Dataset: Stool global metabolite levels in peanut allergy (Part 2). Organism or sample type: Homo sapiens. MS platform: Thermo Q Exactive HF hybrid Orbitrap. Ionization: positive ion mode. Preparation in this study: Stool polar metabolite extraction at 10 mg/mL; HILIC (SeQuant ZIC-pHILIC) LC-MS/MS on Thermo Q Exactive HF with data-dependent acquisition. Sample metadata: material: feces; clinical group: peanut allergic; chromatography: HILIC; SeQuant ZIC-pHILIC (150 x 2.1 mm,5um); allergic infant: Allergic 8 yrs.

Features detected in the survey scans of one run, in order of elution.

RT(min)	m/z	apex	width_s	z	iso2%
9.28	228.032	2.0e5	7	-	-
9.28	372.165	1.5e5	16	-	-
9.28	284.112	1.5e5	9	-	-
9.28	260.195	1.3e5	15	-	-
9.30	236.150	8.0e5	11	-	-
9.30	289.174	5.0e5	16	-	-
9.30	275.125	3.3e5	18	-	-
9.30	133.584	2.3e5	11	-	-
9.30	298.127	1.7e5	44	-	-
9.30	272.167	1.6e5	14	-	-
9.30	302.207	1.3e5	8	-	-
9.30	268.118	1.2e5	25	-	-
9.30	225.122	1.1e5	19	-	-
9.33	248.123	6.3e5	9	1	-
9.33	261.143	5.8e5	28	-	-
9.33	236.148	5.4e5	17	-	-
9.33	210.112	5.0e5	19	-	-
9.33	355.199	4.5e5	12	-	-
9.33	333.164	3.8e5	16	-	-
9.33	273.107	3.7e5	13	-	-
9.33	270.133	3.6e5	12	-	-
9.33	246.135	3.3e5	18	-	-
9.33	274.141	2.3e5	17	-	-
9.33	220.154	2.0e5	7	-	-
9.33	315.165	1.9e5	11	-	-
9.35	116.085	6.0e5	20	-	-
9.35	327.193	5.8e5	14	-	-
9.35	138.053	4.8e5	6	-	-
9.35	116.368	4.8e5	22	-	-
9.35	121.081	4.8e5	8	-	-
9.35	116.087	4.7e5	17	-	-
9.35	157.098	4.3e5	12	-	-
9.35	355.196	4.2e5	17	1	-
9.35	162.113	4.1e5	6	-	-
9.35	262.127	4.0e5	34	-	-
9.35	174.113	3.4e5	9	-	-
9.35	254.140	3.1e5	9	-	-
9.35	158.093	3.0e5	6	-	-
9.35	152.128	2.8e5	21	-	-
9.35	141.066	2.7e5	8	-	-
9.35	300.338	2.6e5	22	-	-
9.35	163.133	2.5e5	9	-	-
9.35	259.167	2.2e5	12	-	-
9.35	279.101	2.2e5	14	-	-
9.35	353.181	1.8e5	6	-	-
9.35	96.220	1.8e5	12	-	-
9.35	116.147	1.7e5	16	-	-
9.38	139.018	2.9e5	16	-	-
9.38	225.124	2.4e5	20	-	-
9.38	330.166	2.2e5	8	-	-
9.40	116.026	6.7e5	12	-	-
9.40	115.775	5.0e5	22	-	-
9.40	225.094	4.6e5	14	-	-
9.40	116.346	3.5e5	17	-	-
9.40	270.135	2.9e5	9	-	-
9.40	274.138	2.9e5	15	-	-
9.40	313.138	2.5e5	8	-	-
9.40	266.124	2.3e5	17	-	-
9.40	75.076	2.2e5	11	-	-
9.40	259.164	2.0e5	8	-	-
9.40	237.149	2.0e5	11	-	-
9.40	116.039	2.0e5	16	-	-
9.40	116.042	1.7e5	9	-	-
9.40	345.223	1.6e5	19	-	-
9.40	115.865	1.1e5	17	-	-
9.43	121.081	5.5e5	9	-	-
9.43	313.174	4.7e5	11	-	-
9.43	232.136	4.3e5	15	-	-
9.43	218.114	3.9e5	18	-	-
9.43	180.101	3.5e5	5	-	-
9.43	254.137	3.3e5	19	-	-
9.43	327.157	3.2e5	18	-	-
9.43	86.097	3.1e5	8	-	-
9.43	243.144	3.0e5	17	-	-
9.43	237.147	3.0e5	9	-	-
9.43	329.180	2.8e5	8	-	-
9.43	329.170	2.1e5	8	-	-
9.43	240.096	2.1e5	17	-	-
9.43	285.155	2.1e5	6	-	-
9.43	122.060	1.8e5	19	-	-
9.46	115.797	4.4e5	20	-	-
9.46	211.104	4.1e5	13	-	-
9.46	146.085	2.4e5	17	-	-
9.46	169.097	2.1e5	8	-	-
9.46	96.228	2.0e5	8	-	-
9.48	312.162	4.7e5	14	1	-
9.48	297.143	2.9e5	44	-	-
9.48	84.082	2.3e5	22	-	-
9.48	162.076	1.9e5	14	-	-
9.48	107.880	1.5e5	11	-	-
9.51	135.102	6.4e5	35	-	-
9.51	211.106	6.3e5	11	-	-
9.51	387.186	6.0e5	21	1	-
9.51	248.149	4.3e5	22	-	-
9.51	243.146	3.4e5	19	-	-
9.51	196.061	3.1e5	6	-	-
9.51	112.087	3.0e5	8	-	-
9.51	270.096	2.6e5	21	-	-
9.51	347.094	2.3e5	11	-	-
9.51	347.180	2.0e5	8	-	-
